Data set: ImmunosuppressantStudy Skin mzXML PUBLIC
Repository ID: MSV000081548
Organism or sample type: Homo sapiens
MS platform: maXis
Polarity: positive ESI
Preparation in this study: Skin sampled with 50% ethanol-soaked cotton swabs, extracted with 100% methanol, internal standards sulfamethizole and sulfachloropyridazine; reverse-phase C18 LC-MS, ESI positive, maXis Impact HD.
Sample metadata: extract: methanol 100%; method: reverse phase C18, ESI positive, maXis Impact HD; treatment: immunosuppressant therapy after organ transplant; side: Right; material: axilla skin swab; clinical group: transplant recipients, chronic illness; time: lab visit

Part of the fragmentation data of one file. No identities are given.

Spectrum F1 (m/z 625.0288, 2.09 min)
393.9702 : 6, 413.9774 : 5, 415.9742 : 4, 455.9886 : 6, 475.9938 : 6, 477.9854 : 8, 540.0047 : 13, 541.0059 : 7, 558.0166 : 8, 622.0280 : 100, 623.0303 : 42

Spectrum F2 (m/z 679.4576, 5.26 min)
180.1089 : 7, 184.0790 : 7, 237.1492 : 6, 251.1268 : 5, 263.1213 : 7, 398.0247 : 7, 438.1832 : 6, 443.2250 : 7, 486.1022 : 7, 562.1248 : 6, 622.0192 : 9, 622.0964 : 7, 679.4598 : 100

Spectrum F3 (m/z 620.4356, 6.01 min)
187.9619 : 9, 243.9419 : 11, 247.9317 : 12, 269.9402 : 15, 289.9417 : 11, 290.0084 : 9, 290.9262 : 11, 291.9416 : 11, 311.9458 : 11, 331.9561 : 25, 351.9593 : 12, 352.9459 : 19, 353.9515 : 19, 373.9650 : 14, 375.9593 : 9, 391.9800 : 18, 393.9691 : 30, 395.9748 : 13, 413.9771 : 29, 415.9705 : 32, 455.9909 : 28, 457.9873 : 20, 475.9926 : 28, 477.9879 : 41, 490.1498 : 10, 540.0070 : 100, 541.0095 : 17, 558.0144 : 51

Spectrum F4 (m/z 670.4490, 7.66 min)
117.0931 : 5, 123.0817 : 9, 135.1135 : 7, 164.9415 : 7, 184.0722 : 10, 184.1079 : 7, 211.0978 : 7, 283.2617 : 6, 291.2071 : 7, 301.2079 : 7, 313.2991 : 7, 351.2727 : 7, 397.2111 : 7, 442.3287 : 8, 447.3127 : 8, 662.4675 : 9, 670.4564 : 100

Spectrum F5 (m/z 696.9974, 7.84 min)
52.0572 : 54, 117.0928 : 82, 123.0761 : 51, 123.1175 : 62, 157.1232 : 59, 175.1347 : 61, 176.1304 : 49, 184.0673 : 51, 184.8861 : 34, 209.0746 : 56, 233.1740 : 64, 246.1701 : 56, 296.1144 : 49, 310.9278 : 49, 311.2965 : 75, 329.1859 : 36, 331.2039 : 67, 463.3422 : 49, 472.2407 : 52, 488.3313 : 49, 505.3403 : 74, 513.6787 : 51, 545.3673 : 34, 679.4601 : 100, 695.4775 : 38

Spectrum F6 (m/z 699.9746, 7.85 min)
87.0432 : 11, 110.1040 : 10, 117.0949 : 11, 121.1024 : 12, 153.0856 : 12, 157.1232 : 12, 175.1331 : 17, 186.1264 : 14, 233.1726 : 8, 248.1613 : 10, 255.1529 : 8, 314.1237 : 9, 329.1641 : 10, 331.2076 : 11, 341.2565 : 12, 369.2099 : 11, 389.2553 : 11, 445.2527 : 11, 447.2994 : 7, 488.3293 : 8, 621.4100 : 9, 641.4830 : 12, 681.4692 : 12, 697.4608 : 11, 698.2905 : 14, 699.9782 : 100

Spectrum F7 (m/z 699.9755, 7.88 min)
117.0904 : 26, 125.0926 : 11, 133.0833 : 12, 139.0741 : 12, 175.1288 : 27, 192.1820 : 12, 198.9828 : 11, 235.1406 : 12, 255.1571 : 9, 273.0762 : 11, 305.9406 : 10, 311.2842 : 8, 312.2931 : 9, 335.2172 : 11, 377.2318 : 7, 385.2203 : 10, 389.2538 : 7, 403.2389 : 10, 472.8036 : 11, 524.1806 : 11, 525.3621 : 14, 545.3851 : 10, 661.4553 : 10, 698.4553 : 13, 699.9785 : 100

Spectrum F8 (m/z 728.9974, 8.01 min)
52.9461 : 10, 117.0891 : 36, 118.1489 : 12, 135.0524 : 11, 175.1317 : 10, 177.0827 : 10, 177.1494 : 16, 181.1234 : 11, 195.0109 : 13, 203.0002 : 10, 255.1609 : 9, 283.2643 : 11, 291.2149 : 13, 299.1342 : 14, 309.2842 : 15, 313.0805 : 11, 351.6609 : 13, 371.2617 : 10, 389.2714 : 11, 401.2257 : 11, 430.2923 : 10, 448.2959 : 17, 483.3620 : 9, 489.1632 : 12, 587.5541 : 10, 685.4166 : 11, 686.4484 : 10, 728.9994 : 100

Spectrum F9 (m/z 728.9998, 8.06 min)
88.0463 : 10, 118.0406 : 9, 165.1179 : 11, 175.1391 : 15, 181.0483 : 10, 203.0228 : 9, 222.1377 : 9, 227.1264 : 9, 228.1357 : 11, 235.9212 : 9, 267.0349 : 9, 277.1022 : 9, 299.1892 : 9, 300.2649 : 9, 309.2775 : 12, 319.1846 : 9, 321.2051 : 10, 331.2045 : 9, 368.9418 : 10, 390.2615 : 13, 439.3597 : 9, 481.2978 : 9, 562.6255 : 9, 587.5496 : 14, 668.2460 : 10, 701.3983 : 9, 726.1586 : 11, 728.9982 : 100

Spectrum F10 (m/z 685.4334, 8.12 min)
135.0384 : 8, 171.1002 : 14, 198.9769 : 10, 219.1234 : 8, 225.1158 : 8, 227.1261 : 11, 259.1502 : 8, 267.2333 : 9, 298.2838 : 9, 345.2000 : 14, 356.7540 : 8, 397.2126 : 12, 397.3654 : 10, 414.0429 : 10, 415.2367 : 13, 425.2408 : 14, 498.3047 : 11, 499.3188 : 10, 503.2915 : 8, 509.3409 : 10, 543.2766 : 8, 569.0060 : 9, 572.3122 : 9, 608.3893 : 11, 653.4698 : 9, 654.4745 : 8, 683.4407 : 9, 685.4348 : 100

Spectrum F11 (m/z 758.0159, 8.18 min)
117.0690 : 9, 117.0893 : 15, 121.1001 : 9, 175.1184 : 8, 184.0699 : 7, 201.1064 : 9, 212.0652 : 8, 217.1559 : 8, 233.1730 : 8, 255.1573 : 10, 292.2242 : 6, 309.2773 : 7, 367.1884 : 9, 371.2469 : 5, 389.2495 : 6, 402.2955 : 8, 411.3665 : 11, 429.2775 : 5, 430.2659 : 8, 447.2972 : 5, 487.3288 : 7, 506.3515 : 7, 671.5150 : 6, 755.3617 : 6, 756.4612 : 10, 758.0194 : 100

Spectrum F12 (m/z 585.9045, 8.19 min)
77.0357 : 79, 111.0799 : 95, 125.0613 : 72, 140.0645 : 79, 197.0826 : 93, 213.1540 : 70, 219.1294 : 100, 221.1978 : 84, 227.8760 : 74, 235.9581 : 56, 301.1817 : 72, 339.1736 : 79, 368.9513 : 47, 371.2360 : 56, 389.2851 : 84, 412.3607 : 70, 432.0025 : 74, 453.3656 : 81, 565.3923 : 77
